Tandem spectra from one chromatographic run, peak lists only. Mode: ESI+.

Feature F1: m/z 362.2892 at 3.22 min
strong (>30%): 105.069 148.112 173.107 174.108 280.153 289.184 292.058 316.681 335.246 360.237

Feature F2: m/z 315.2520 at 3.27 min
strong (>30%): 102.066 171.112 212.203 247.118 281.183 312.678 313.154 313.178 313.213 313.281

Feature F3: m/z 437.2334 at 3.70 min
strong (>30%): 105.070 144.095 158.005 303.116 341.211 351.137 355.196 378.669 399.184 430.766

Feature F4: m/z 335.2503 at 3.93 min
strong (>30%): 109.967 162.091 183.119 184.168 193.124 265.104 291.202 300.882 308.129 333.289

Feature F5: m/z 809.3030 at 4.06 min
strong (>30%): 805.229 806.231 807.228
medium (5-30%): 207.093 345.167 373.940 425.097 744.775 773.266 807.068

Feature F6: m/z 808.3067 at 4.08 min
strong (>30%): 805.223 806.228
medium (5-30%): 96.121 145.090 234.098 352.170 413.107 769.261 804.227 806.388

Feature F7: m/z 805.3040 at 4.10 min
strong (>30%): 803.228
weak (<5%): 345.151 381.137 413.111 415.099 479.075 767.248

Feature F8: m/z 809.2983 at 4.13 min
strong (>30%): 805.225 806.228 807.225
medium (5-30%): 346.154 769.259
weak (<5%): 135.080 272.109 329.264 414.120 482.067

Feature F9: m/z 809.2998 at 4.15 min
strong (>30%): 805.227 806.227 807.222
medium (5-30%): 414.101 415.101 741.271 767.318 769.235 771.248 773.466

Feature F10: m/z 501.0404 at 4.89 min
strong (>30%): 164.106 374.232
medium (5-30%): 149.083 165.109 190.086 346.238 347.235 375.233 487.316
weak (<5%): 327.855

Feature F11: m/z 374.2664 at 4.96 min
strong (>30%): 164.106 346.237
medium (5-30%): 149.083 165.110 190.084 347.242
weak (<5%): 121.064 127.111 135.082 162.091

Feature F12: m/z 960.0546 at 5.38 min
strong (>30%): 147.005 301.180 326.864 564.996 647.768 715.442 737.162 773.773 778.413 790.401

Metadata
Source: Cyanobacteria
Instrument: maXis
Preparation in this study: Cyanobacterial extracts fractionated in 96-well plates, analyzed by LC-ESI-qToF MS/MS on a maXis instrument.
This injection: method: LC-ESI-qToF MS/MS, maXis
Dataset: Cyanobacteria
MassIVE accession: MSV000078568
